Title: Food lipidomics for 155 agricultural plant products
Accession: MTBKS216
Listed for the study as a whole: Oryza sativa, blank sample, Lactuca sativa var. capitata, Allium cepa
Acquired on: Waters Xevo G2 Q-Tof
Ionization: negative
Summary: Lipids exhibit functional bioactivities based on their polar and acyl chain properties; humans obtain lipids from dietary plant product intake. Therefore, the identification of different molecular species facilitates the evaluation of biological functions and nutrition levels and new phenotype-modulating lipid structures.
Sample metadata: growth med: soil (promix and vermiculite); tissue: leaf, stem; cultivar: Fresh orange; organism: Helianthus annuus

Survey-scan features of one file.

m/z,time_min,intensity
320.720,12.22,2.1e2
101.935,12.22,2.0e2
144.880,12.23,3.3e2
187.944,12.23,3.0e2
697.480,12.24,3.2e2
669.448,12.24,7.2e2
756.451,12.24,2.6e2
322.710,12.24,2.5e2
696.464,12.25,5.7e2
157.931,12.25,2.3e2
729.428,12.25,2.2e2
180.856,12.25,1.7e2
195.810,12.25,1.5e2
693.443,12.25,5.5e2
124.052,12.25,2.7e2
146.966,12.26,4.2e2
673.488,12.26,2.1e2
134.033,12.26,1.8e2
231.929,12.26,1.8e2
142.877,12.27,2.6e2
127.046,12.27,2.4e2
187.941,12.27,2.0e2
137.006,12.27,1.6e2
698.493,12.27,1.5e2
692.427,12.28,1.5e2
320.714,12.28,2.6e2
139.004,12.28,2.1e2
101.936,12.28,1.7e2
137.034,12.29,2.9e2
106.041,12.29,1.7e2
123.060,12.29,2.3e2
692.452,12.29,1.8e2
699.488,12.29,1.6e2
698.474,12.30,1.9e2
144.882,12.30,3.6e2
691.434,12.30,3.3e2
734.461,12.31,2.3e2
320.718,12.31,3.4e2
110.036,12.31,1.7e2
694.451,12.32,4.2e2
673.475,12.32,2.5e2
485.280,12.32,1.8e2
324.710,12.32,1.7e2
673.464,12.33,2.4e2
182.838,12.33,1.6e2
670.436,12.33,3.1e2
231.933,12.33,1.5e2
136.052,12.34,2.0e2
127.049,12.34,1.7e2
146.963,12.35,2.6e2
221.842,12.35,1.6e2
691.426,12.35,2.4e2
142.884,12.36,2.8e2
199.805,12.36,2.1e2
758.473,12.36,1.8e2
696.470,12.36,6.3e2
673.481,12.36,3.4e2
937.532,12.36,2.5e2
699.501,12.36,1.6e2
320.717,12.37,2.9e2
670.450,12.37,2.6e2
159.976,12.37,2.3e2
286.756,12.37,1.8e2
139.003,12.37,1.7e2
231.933,12.37,2.4e2
670.462,12.38,3.3e2
758.455,12.38,2.5e2
130.042,12.38,1.9e2
691.436,12.38,3.9e2
730.422,12.38,2.2e2
769.438,12.39,1.8e2
756.444,12.39,3.4e2
187.940,12.39,2.3e2
101.935,12.40,2.3e2
142.883,12.40,3.7e2
127.053,12.40,1.6e2
136.054,12.40,1.5e2
729.427,12.41,3.6e2
937.545,12.41,3.5e2
100.932,12.42,7.0e2
197.808,12.43,2.6e2
700.497,12.43,2.8e2
127.046,12.43,4.0e2
130.037,12.43,2.2e2
485.279,12.43,1.9e2
691.413,12.43,1.8e2
144.876,12.43,1.7e2
187.940,12.43,1.6e2
137.009,12.44,1.5e2
697.479,12.44,5.8e2
694.442,12.44,3.6e2
729.438,12.44,2.7e2
937.530,12.45,2.1e2
938.524,12.46,3.8e2
180.862,12.47,1.6e2
670.462,12.48,2.6e2
157.931,12.48,2.0e2
123.055,12.49,4.8e2
130.040,12.49,2.4e2
100.930,12.50,3.8e2
694.438,12.50,2.0e2
182.839,12.50,2.4e2
187.942,12.51,2.8e2
127.053,12.51,1.6e2
699.495,12.51,1.6e2
124.052,12.52,2.1e2
134.035,12.53,1.6e2
673.476,12.53,2.6e2
245.943,12.53,1.5e2
106.040,12.54,2.4e2
670.457,12.55,4.2e2
322.716,12.55,2.4e2
231.928,12.55,1.5e2
672.468,12.55,5.8e2
137.009,12.55,2.0e2
158.976,12.55,6.2e2
734.466,12.55,2.7e2
146.882,12.55,1.9e2
769.441,12.56,1.7e2
698.491,12.56,1.5e2
324.716,12.57,5.1e2
758.457,12.57,1.7e2
136.058,12.57,1.7e2
670.446,12.58,4.3e2
732.449,12.58,1.9e2
127.051,12.58,1.9e2
134.037,12.58,1.7e2
157.930,12.58,1.6e2
124.049,12.60,1.7e2
107.025,12.60,2.2e2
322.709,12.60,4.8e2
187.941,12.60,2.4e2
148.055,12.61,2.6e2
696.479,12.61,6.6e2
699.489,12.61,2.1e2
673.488,12.62,3.0e2
753.420,12.62,2.8e2
158.974,12.63,6.8e2
134.033,12.63,1.5e2
112.994,12.63,1.5e2
134.036,12.64,2.0e2
146.968,12.64,2.0e2
692.443,12.64,1.7e2
146.963,12.65,2.4e2
123.058,12.65,2.1e2
106.038,12.65,2.0e2
201.963,12.65,1.7e2
137.013,12.66,2.4e2
673.474,12.68,4.6e2
692.454,12.68,2.5e2
698.475,12.68,2.4e2
142.879,12.68,3.5e2
134.036,12.68,2.1e2
758.459,12.68,1.7e2
146.968,12.68,1.8e2
286.756,12.69,2.0e2
739.455,12.69,1.8e2
320.715,12.69,1.8e2
322.713,12.70,2.7e2
174.955,12.70,1.5e2
100.929,12.71,2.5e2
698.488,12.71,1.7e2
136.048,12.71,1.7e2
870.613,12.71,2.6e2
219.846,12.71,2.1e2
792.406,12.72,2.8e2
159.978,12.72,2.0e2
697.482,12.73,5.7e2
182.838,12.73,3.3e2
692.432,12.74,2.6e2
146.967,12.74,2.2e2
815.416,12.74,1.6e2
123.054,12.75,2.5e2
127.052,12.75,1.5e2
694.454,12.75,6.3e2
669.453,12.75,5.7e2
320.715,12.75,2.4e2
106.040,12.76,2.6e2
739.447,12.76,2.0e2
791.424,12.76,2.4e2
124.051,12.76,2.0e2
769.426,12.76,2.4e2
322.712,12.77,3.4e2
870.632,12.77,2.4e2
763.462,12.78,1.7e2
144.880,12.78,5.8e2
699.502,12.78,2.2e2
219.846,12.79,3.7e2
697.479,12.80,4.2e2
691.437,12.80,3.9e2
130.040,12.80,2.2e2
136.052,12.81,2.9e2
187.939,12.81,1.8e2
697.486,12.82,4.8e2
673.480,12.82,3.1e2
696.472,12.83,7.1e2
100.934,12.83,6.8e2
146.965,12.83,2.9e2
109.043,12.84,4.1e2
691.445,12.85,3.4e2
793.428,12.85,2.1e2
691.435,12.85,2.1e2
182.838,12.86,2.3e2
142.883,12.86,2.3e2
148.050,12.86,1.5e2
158.976,12.88,4.6e2
304.917,12.88,4.3e2
670.457,12.88,2.6e2
160.843,12.88,1.7e2
169.876,12.88,1.6e2
162.838,12.88,1.6e2
694.443,12.89,3.6e2
320.717,12.89,3.3e2
144.884,12.90,2.8e2
692.443,12.90,2.0e2
672.469,12.91,4.3e2
130.967,12.91,2.9e2
694.462,12.92,3.6e2
188.972,12.92,2.2e2
146.964,12.93,2.4e2
304.915,12.93,4.1e2
696.475,12.94,4.1e2
158.978,12.94,3.2e2
324.712,12.94,2.4e2
148.053,12.95,2.2e2
318.936,12.95,2.2e2
127.051,12.95,2.0e2
693.458,12.95,6.1e2
150.071,12.95,3.1e2
169.879,12.95,3.0e2
320.707,12.95,2.5e2
142.884,12.96,2.9e2
146.966,12.96,2.2e2
697.479,12.97,3.2e2
158.975,12.97,1.7e2
672.482,12.98,2.2e2
252.994,12.98,2.4e2
320.714,12.98,2.9e2
187.862,12.99,1.9e2
304.913,12.99,3.1e2
112.987,12.99,2.1e2
673.482,12.99,1.7e2
226.900,12.99,1.6e2
148.052,13.00,2.5e2
324.709,13.00,2.1e2
669.448,13.00,3.7e2
694.457,13.00,2.8e2
182.838,13.00,2.5e2
182.920,13.01,2.7e2
304.917,13.01,2.6e2
320.719,13.03,6.0e2
691.432,13.03,3.8e2
144.884,13.03,3.2e2
182.840,13.03,2.2e2
324.721,13.04,2.4e2
160.842,13.05,6.1e2
219.845,13.05,3.4e2
672.471,13.05,2.4e2
123.058,13.05,2.0e2
162.837,13.05,1.5e2
671.472,13.06,6.5e2
124.053,13.06,1.6e2
146.961,13.06,3.0e2
160.840,13.06,1.6e2
219.842,13.07,4.3e2
106.043,13.09,3.9e2
691.443,13.09,1.8e2
322.715,13.09,3.5e2
221.843,13.09,2.0e2
112.997,13.10,2.0e2
137.010,13.11,1.8e2
182.835,13.11,2.2e2
210.895,13.12,1.7e2
187.861,13.13,2.7e2
221.850,13.13,2.4e2
210.945,13.13,2.3e2
144.882,13.13,2.3e2
106.039,13.13,2.0e2
142.883,13.14,3.4e2
123.058,13.14,1.7e2
182.921,13.15,3.0e2
695.465,13.16,2.7e2
182.836,13.16,2.0e2
132.866,13.17,3.5e2
256.954,13.17,2.4e2
221.846,13.17,1.8e2
671.476,13.17,2.3e2
187.864,13.18,1.7e2
182.914,13.19,2.0e2
219.847,13.19,3.3e2
695.473,13.19,2.8e2
219.845,13.19,2.2e2
693.454,13.20,4.1e2
187.860,13.21,2.8e2
180.921,13.21,6.0e2
210.950,13.21,3.7e2
252.996,13.22,1.8e2
136.859,13.23,2.6e2
320.720,13.23,1.8e2
206.974,13.23,1.5e2
322.717,13.23,2.3e2
123.056,13.23,1.7e2
219.848,13.24,3.7e2
174.957,13.24,2.8e2
142.880,13.24,2.1e2
109.040,13.26,6.4e2
671.468,13.26,2.9e2
252.997,13.26,2.7e2
137.009,13.27,2.5e2
160.842,13.27,2.0e2
106.039,13.28,2.3e2
206.972,13.28,2.2e2
160.847,13.29,3.5e2
228.978,13.30,3.1e2
219.842,13.30,1.9e2
162.839,13.31,1.6e2
137.012,13.33,5.7e2
322.718,13.34,3.0e2
134.036,13.34,2.0e2
174.959,13.34,2.9e2
252.999,13.34,1.9e2
299.001,13.34,2.1e2
144.879,13.35,2.2e2
274.740,13.35,1.8e2
230.768,13.36,3.1e2
276.741,13.36,2.7e2
123.058,13.36,1.8e2
106.042,13.36,1.7e2
174.955,13.36,3.1e2
228.976,13.36,1.7e2
669.454,13.37,2.2e2
168.907,13.37,2.1e2
203.936,13.38,2.0e2
142.885,13.38,1.6e2
210.948,13.38,5.0e2
205.934,13.39,2.0e2
210.896,13.39,2.2e2
110.037,13.39,1.6e2
322.714,13.41,3.0e2
203.942,13.41,1.8e2
136.863,13.43,3.3e2
232.761,13.43,3.0e2
210.952,13.44,3.0e2
184.917,13.44,2.8e2
219.843,13.44,2.6e2
123.058,13.44,1.8e2
322.718,13.44,1.8e2
146.961,13.45,1.8e2
124.052,13.45,1.6e2
252.996,13.45,2.1e2
142.882,13.45,2.0e2
320.716,13.46,2.5e2
693.449,13.46,1.8e2
146.969,13.47,2.3e2
160.842,13.49,2.2e2
228.980,13.49,2.0e2
695.474,13.49,1.9e2
174.957,13.50,3.1e2
136.864,13.50,3.5e2
299.003,13.51,2.6e2
109.042,13.52,4.8e2
106.042,13.52,2.7e2
276.741,13.53,1.5e2
137.008,13.54,2.4e2
256.955,13.54,4.0e2
234.762,13.55,2.8e2
160.840,13.55,2.6e2
123.059,13.55,2.1e2
174.959,13.56,2.8e2
109.044,13.56,3.9e2
184.920,13.56,3.3e2
276.739,13.57,2.2e2
322.711,13.57,2.4e2
127.052,13.58,1.7e2
144.885,13.58,2.3e2
219.850,13.58,3.2e2
178.975,13.58,1.9e2
341.056,13.59,2.2e2
280.736,13.59,2.1e2
203.941,13.59,1.8e2
234.760,13.59,2.2e2
142.881,13.60,2.1e2
136.862,13.60,3.1e2
162.840,13.61,1.6e2
695.452,13.61,2.2e2
276.740,13.62,2.4e2
137.037,13.62,1.5e2
124.054,13.63,2.2e2
320.715,13.63,2.0e2
112.996,13.63,2.0e2
228.980,13.63,1.9e2
324.718,13.63,1.8e2
221.839,13.63,1.9e2
195.810,13.63,1.5e2
106.044,13.64,2.2e2
137.010,13.66,3.9e2
671.459,13.66,2.0e2
144.877,13.66,2.0e2
210.950,13.66,6.0e2
144.882,13.67,2.3e2
